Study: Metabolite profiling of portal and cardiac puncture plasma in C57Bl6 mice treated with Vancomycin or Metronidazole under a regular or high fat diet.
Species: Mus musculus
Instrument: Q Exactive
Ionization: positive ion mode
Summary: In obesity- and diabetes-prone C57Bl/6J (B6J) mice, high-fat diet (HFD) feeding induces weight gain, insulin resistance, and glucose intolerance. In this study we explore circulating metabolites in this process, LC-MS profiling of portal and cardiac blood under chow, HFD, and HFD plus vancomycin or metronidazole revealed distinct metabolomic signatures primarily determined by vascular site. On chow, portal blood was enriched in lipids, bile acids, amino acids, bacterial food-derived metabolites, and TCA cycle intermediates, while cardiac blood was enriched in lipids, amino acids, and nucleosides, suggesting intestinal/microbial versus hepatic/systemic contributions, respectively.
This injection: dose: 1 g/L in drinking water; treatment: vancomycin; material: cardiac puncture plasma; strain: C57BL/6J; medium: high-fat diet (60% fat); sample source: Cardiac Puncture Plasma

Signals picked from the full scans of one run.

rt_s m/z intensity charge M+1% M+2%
452 178.992 1.9e5 - - -
452 230.036 1.7e6 1 7 -
452 421.256 1.3e6 2 36 -
452 261.142 4.8e5 1 14 -
452 222.147 3.6e5 1 12 -
452 573.057 2.0e5 - - -
452 508.156 1.9e5 - - -
452 606.445 1.8e5 - - -
452 602.411 4.9e5 1 33 -
452 125.129 3.9e5 - - -
452 119.089 2.9e6 1 3 -
452 301.109 1.0e6 1 15 -
452 440.169 3.8e5 1 16 -
452 81.017 3.3e5 - - -
452 100.075 1.8e5 - - -
453 141.065 2.7e6 1 8 -
453 580.429 9.7e5 1 33 9
453 123.054 3.2e5 - - -
453 178.023 2.1e5 - - -
453 81.134 1.8e5 - - -
453 309.159 5.1e5 1 13 -
453 786.593 2.9e5 1 57 23
453 758.562 2.6e5 1 56 -
453 448.219 2.5e5 1 9 -
453 594.349 1.8e5 - - -
453 377.146 5.3e5 1 15 -
453 550.384 4.6e5 1 28 -
453 592.332 3.9e5 1 31 -
453 306.073 7.1e5 1 9 -
453 130.085 5.9e5 1 11 -
453 125.129 5.1e5 - - -
453 572.366 4.7e5 1 38 -
453 151.096 2.9e5 - - -
454 238.086 3.8e5 - - -
454 148.096 4.6e5 - - -
454 143.153 4.3e5 - - -
454 578.414 2.6e5 1 50 -
455 571.355 2.8e5 - - -
455 658.304 3.9e5 1 37 -
455 590.317 2.8e6 1 34 -
455 118.122 1.5e6 1 8 -
455 402.169 8.1e5 1 14 -
455 470.157 2.5e5 1 21 -
455 145.169 1.9e5 - - -
456 142.085 3.4e5 - - -
456 146.979 2.7e5 - - -
456 380.187 2.6e6 1 17 3
456 144.981 3.9e5 - - -
456 195.002 3.5e5 - - -
456 216.983 2.4e5 - - -
456 132.101 1.5e6 - - -
456 570.351 8.8e5 - - -
456 548.369 6.4e5 1 30 -
457 260.184 1.3e6 1 15 -
457 173.020 8.7e5 - - -
457 232.916 3.2e5 - - -
457 614.335 2.9e5 1 36 -
457 575.383 2.2e5 - - -
457 130.122 2.3e5 - - -
457 98.984 1.8e5 - - -
457 164.929 1.3e6 - - -
458 142.947 2.3e6 - - -
458 574.380 6.2e5 - - -
458 195.122 4.8e5 1 12 -
458 124.937 1.9e5 - - -
458 239.147 1.8e5 - - -
458 634.304 4.6e5 1 37 13
458 184.072 4.5e5 1 4 -
458 262.905 2.3e5 - - -
458 391.281 2.3e5 - - -
459 162.075 2.9e6 1 7 -
459 144.065 3.0e5 - - -
459 139.122 2.4e5 - - -
459 400.107 2.0e5 2 51 -
459 245.074 7.1e5 - - -
459 572.366 3.3e5 1 32 -
459 396.161 2.3e5 - - -
459 612.319 2.2e5 1 26 -
459 106.086 1.9e5 - - -
459 443.269 4.8e5 2 47 -
459 174.937 2.4e5 - - -
459 248.889 1.9e5 - - -
459 128.106 1.9e5 - - -
460 550.384 1.6e6 1 29 -
460 180.903 7.1e5 - - -
460 242.924 5.8e5 - - -
460 650.278 3.5e5 1 39 -
460 590.354 3.1e5 1 27 -
460 584.289 2.9e5 1 39 -
460 401.259 2.5e5 - - -
460 538.384 1.9e6 1 27 6
460 158.921 1.1e6 - - -
460 264.863 2.9e5 - - -
460 628.293 2.8e5 1 36 -
460 258.897 1.3e6 1 3 15
460 196.877 1.2e6 - - -
460 189.051 3.0e5 - - -
460 510.352 2.4e5 1 36 -
460 348.824 1.7e5 - - -
460 106.950 6.0e5 - - -
460 588.338 5.9e5 1 28 -
460 280.837 4.2e5 - - -
460 167.153 3.0e5 - - -
460 480.342 2.5e5 1 22 -
460 577.341 2.2e5 1 31 -
460 198.875 2.0e5 - - -
461 644.268 4.5e5 1 32 -
461 176.893 3.8e5 - - -
461 426.819 3.6e5 - - -
461 342.858 2.9e5 - - -
461 174.895 2.5e6 - - -
461 233.077 4.1e5 1 11 6
461 510.780 2.8e5 - - -
461 364.798 2.6e5 - - -
461 576.338 6.8e5 - - -
461 453.734 4.8e5 2 45 -
461 190.911 2.8e6 1 2 15
461 214.848 6.1e5 - - -
462 358.832 1.3e6 1 5 36
462 526.754 1.1e6 1 8 38
462 296.811 6.7e5 - - -
462 380.771 5.1e5 - - -
462 610.713 4.2e5 - - -
462 464.198 3.8e5 2 53 -
462 696.671 2.2e5 - - -
462 442.793 1.4e6 1 10 34
462 252.044 1.0e6 1 13 10
462 626.687 8.2e5 - - -
462 710.647 4.7e5 - - -
462 210.881 4.0e5 - - -
462 794.608 2.8e5 - - -
462 464.733 2.5e5 - - -
462 298.809 1.8e5 - - -
462 542.728 2.7e6 1 7 50
462 374.806 2.1e6 1 6 34
462 294.841 7.8e5 - - -
462 628.685 4.6e5 - - -
462 712.645 3.7e5 - - -
462 546.724 2.8e5 - - -
462 612.711 2.4e5 - - -
462 79.989 4.1e5 - - -
462 694.673 3.3e5 - - -
463 126.920 4.1e5 - - -
463 690.250 3.2e5 1 48 -
463 462.763 2.9e5 - - -
463 608.291 2.9e5 1 34 -
463 560.290 1.1e6 - - -
463 726.212 6.3e5 1 28 27
463 586.324 3.5e5 1 33 -
463 778.633 2.2e5 - - -
463 566.329 2.0e5 - - -
463 254.159 1.9e5 - - -
463 642.251 2.0e6 1 28 12
463 730.243 1.9e6 1 36 23
463 570.341 3.8e5 - - -
463 798.229 2.1e5 - - -
464 548.369 5.7e5 1 32 -
464 714.269 4.9e5 1 43 22
464 363.897 3.8e5 - - -
464 710.238 2.0e5 - - -
464 525.330 1.8e5 - - -
464 630.309 1.1e6 1 27 12
464 618.252 5.9e5 - - -
464 561.292 3.3e5 - - -
464 750.210 2.9e5 1 43 18
464 506.357 2.4e5 - - -
464 131.090 3.3e5 - - -
464 196.980 1.7e5 - - -
465 666.252 9.6e5 1 35 -
465 279.936 4.9e5 - - -
465 537.295 1.8e5 - - -
465 261.926 6.0e5 - - -
465 345.887 3.5e5 - - -
465 130.085 2.7e5 - - -
465 207.205 2.1e5 - - -
465 619.255 1.9e5 - - -
465 86.096 1.5e6 - - -
465 584.307 7.1e5 1 45 -
465 197.974 4.8e5 - - -
465 330.109 3.7e5 - - -
465 347.923 2.8e5 - - -
465 179.981 2.5e5 - - -
465 719.333 1.7e5 - - -
465 223.971 1.5e6 1 4 13
465 556.276 3.0e5 - - -
465 130.122 2.7e5 - - -
466 130.049 1.5e6 1 7 -
466 245.952 4.1e5 - - -
466 247.127 1.8e5 - - -
466 180.002 1.1e6 - - -
466 644.268 7.2e5 1 34 -
466 207.997 6.8e5 - - -
466 329.913 1.9e5 - - -
466 263.963 1.7e5 - - -
466 102.054 1.1e6 1 3 -
466 104.070 8.1e5 - - -
466 189.051 2.4e5 - - -
467 566.317 1.4e6 1 36 -
467 650.278 3.1e5 1 36 -
467 628.294 5.1e5 - - -
467 548.308 1.2e6 1 36 10
467 84.044 3.0e5 - - -
467 164.028 2.3e5 - - -
467 532.277 2.1e5 1 18 -
467 146.979 2.0e5 - - -
468 130.086 6.7e5 - - -
468 282.117 3.3e5 - - -
468 150.112 7.7e5 - - -
468 532.335 2.9e5 - - -
469 122.924 2.0e6 - - -
469 181.960 5.9e5 - - -
469 626.277 5.7e5 1 35 -
469 561.293 3.9e5 - - -
469 502.326 3.1e5 - - -
469 130.082 2.4e5 - - -
469 246.168 1.1e6 1 17 -
469 165.987 8.7e5 - - -
469 610.304 3.1e5 1 32 -
469 423.272 2.7e5 2 42 -
470 560.289 9.7e5 - - -
470 86.096 1.1e6 1 4 -
470 88.039 4.6e5 - - -
470 318.189 2.7e5 - - -
470 502.327 2.3e5 - - -
471 508.337 6.6e5 1 38 -
471 465.283 5.8e5 2 48 -
471 602.279 5.5e5 - - -
471 478.328 4.8e5 1 51 -
471 510.389 4.7e5 - - -
471 150.013 4.3e5 - - -
471 777.979 1.7e5 2 103 -
471 556.276 2.2e5 - - -
471 766.481 2.3e5 - - -
471 536.291 1.7e6 1 32 -
471 124.082 7.2e5 - - -
472 586.305 5.5e5 - - -
472 120.065 3.4e5 - - -
472 541.366 2.5e5 - - -
472 758.561 1.9e5 - - -
472 500.348 2.4e5 - - -
472 765.980 1.9e5 - - -
472 245.148 1.9e5 - - -
472 540.362 7.0e5 - - -
472 599.435 1.8e5 - - -
472 587.308 1.8e5 - - -
473 508.373 8.6e5 1 27 -
473 120.101 1.5e6 1 7 6
475 90.976 4.1e5 - - -
475 483.324 3.8e5 1 18 -
475 146.979 3.0e5 - - -
475 84.911 2.2e5 - - -
475 144.981 4.8e5 - - -
475 134.018 2.0e6 - - -
475 532.277 1.7e6 1 27 -
475 482.321 1.3e6 - - -
476 520.277 4.7e5 1 26 8
476 516.303 1.2e6 1 28 -
476 645.320 2.5e5 1 36 13
476 629.346 6.1e5 1 34 -
476 504.303 4.1e5 1 23 -
476 421.256 1.9e5 2 37 -
476 578.133 1.8e5 1 26 -
477 329.007 4.6e5 1 10 -
477 522.353 3.2e5 - - -
477 627.330 2.5e5 1 41 -
477 646.119 1.7e5 1 23 -
477 202.117 1.7e6 1 9 -
477 372.049 6.2e5 1 9 6
477 492.306 2.5e5 - - -
477 653.346 2.0e5 1 39 -
477 535.092 1.9e5 1 22 -
477 165.966 9.0e5 1 5 16
477 467.104 2.3e5 - - -
477 786.593 2.1e5 - - -
477 149.992 1.8e6 1 3 8
477 356.075 1.3e6 1 12 3
477 91.058 1.2e6 1 13 -
477 313.033 5.5e5 1 10 -
477 131.117 4.1e5 - - -
477 261.020 3.1e5 - - -
478 120.101 1.9e6 1 6 -
478 504.339 1.3e6 1 27 5
478 520.313 8.7e5 1 30 -
478 245.047 5.7e5 1 10 6
478 546.350 4.0e5 1 29 -
478 615.367 3.8e5 1 30 -
478 245.052 2.4e5 - - -
478 758.562 2.3e5 1 38 -
478 348.067 2.4e6 1 10 -
478 562.323 3.4e5 - - -
478 370.049 3.4e5 - - -
479 560.330 3.1e5 1 31 -
479 468.305 2.3e6 1 26 4
479 490.287 1.2e6 1 25 -
479 156.016 3.2e5 - - -
479 601.316 2.6e5 1 24 -
479 550.287 2.5e5 1 25 -
479 582.312 2.4e5 1 35 -
479 506.261 1.1e6 1 26 6
479 534.313 3.1e5 1 24 -
479 598.286 2.0e5 1 33 -
480 512.332 4.9e5 - - -
480 131.117 1.6e6 - - -
480 355.279 8.2e5 1 15 -
480 118.060 5.2e5 - - -
480 445.285 1.9e5 2 49 -
480 104.070 1.8e5 - - -
480 140.042 1.8e5 - - -
480 126.091 5.1e5 - - -
480 487.295 4.1e5 2 49 -
480 474.288 2.8e5 2 61 -
481 75.099 5.8e5 - - -
481 106.086 3.6e5 - - -
482 114.091 1.2e6 1 6 -
482 171.184 6.4e5 - - -
482 304.173 5.1e5 1 16 -
482 143.153 4.2e5 - - -
482 173.200 3.1e5 - - -
482 165.099 3.2e5 1 7 -
482 100.111 1.9e5 - - -
483 143.117 2.9e6 1 6 -
483 126.091 1.7e6 1 7 -
483 270.108 2.4e5 1 15 -
483 130.085 1.3e6 - - -
483 134.044 3.8e5 1 8 -
483 254.134 3.2e5 1 16 -
483 217.103 1.9e5 - - -
483 334.257 4.2e5 1 21 -
484 534.293 8.3e5 - - -
484 558.291 3.4e5 1 31 -
484 116.033 2.5e5 - - -
484 354.137 2.6e5 - - -
485 154.047 2.0e5 - - -
485 171.016 1.9e6 1 4 7
485 208.971 5.5e5 - - -
485 391.120 4.6e5 1 24 -
485 87.055 3.7e5 - - -
485 562.323 2.8e5 - - -
485 331.057 2.7e5 - - -
485 519.322 2.5e5 - - -
485 177.024 1.6e6 1 5 -
485 542.319 4.6e5 1 28 -
485 633.318 2.4e5 2 79 -
485 535.296 2.1e5 - - -
485 192.998 1.2e6 - - -
485 120.002 1.1e6 1 3 -
485 647.313 4.1e5 2 66 -
485 135.976 3.5e5 - - -
485 546.350 3.3e5 1 38 -
485 189.051 1.8e5 - - -
486 213.037 6.3e5 1 7 8
486 152.067 5.1e5 1 7 -
486 625.331 4.9e5 2 75 -
486 175.082 4.8e5 1 5 -
486 636.322 4.1e5 2 60 -
486 427.300 3.7e5 2 37 -
486 558.312 1.9e5 1 30 -
486 655.300 1.9e5 - - -
486 443.269 1.8e5 2 43 -
486 197.063 3.1e5 - - -
486 174.049 2.7e5 - - -
486 658.304 2.0e5 2 72 -
486 346.007 3.4e5 1 12 -
487 76.075 1.7e6 - - -
487 496.802 2.6e5 1 10 -
488 345.136 1.1e6 1 16 6
488 169.057 8.5e5 - - -
488 173.077 3.3e5 - - -
489 496.301 5.9e5 1 16 -
490 116.070 1.1e6 - - -
490 110.026 3.8e5 - - -
490 509.308 3.2e5 2 44 -
490 77.079 3.0e5 1 5 -
491 467.298 1.9e5 - - -
491 207.013 1.3e6 1 4 9
491 375.062 2.4e5 - - -
491 100.075 2.4e5 - - -
491 272.206 2.0e5 - - -
491 128.070 1.8e5 - - -
491 543.113 2.4e5 - - -
491 167.021 2.1e6 - - -
491 244.585 8.9e5 2 41 -
491 337.107 6.0e5 1 10 -
491 75.099 5.7e5 - - -
491 203.113 3.3e5 - - -
491 102.054 3.0e5 - - -
492 191.039 2.9e6 1 6 -
492 488.164 1.3e6 1 29 10
492 315.125 1.3e6 1 13 -
492 117.073 1.2e6 - - -
492 247.165 1.1e6 - - -
492 127.049 3.8e5 - - -
492 81.017 3.7e5 - - -
492 222.987 3.7e5 - - -
492 302.157 3.0e5 - - -
492 526.119 2.8e5 - - -
492 124.086 2.2e5 - - -
492 116.064 2.2e5 - - -
492 474.285 2.1e5 - - -
492 193.057 2.0e5 - - -
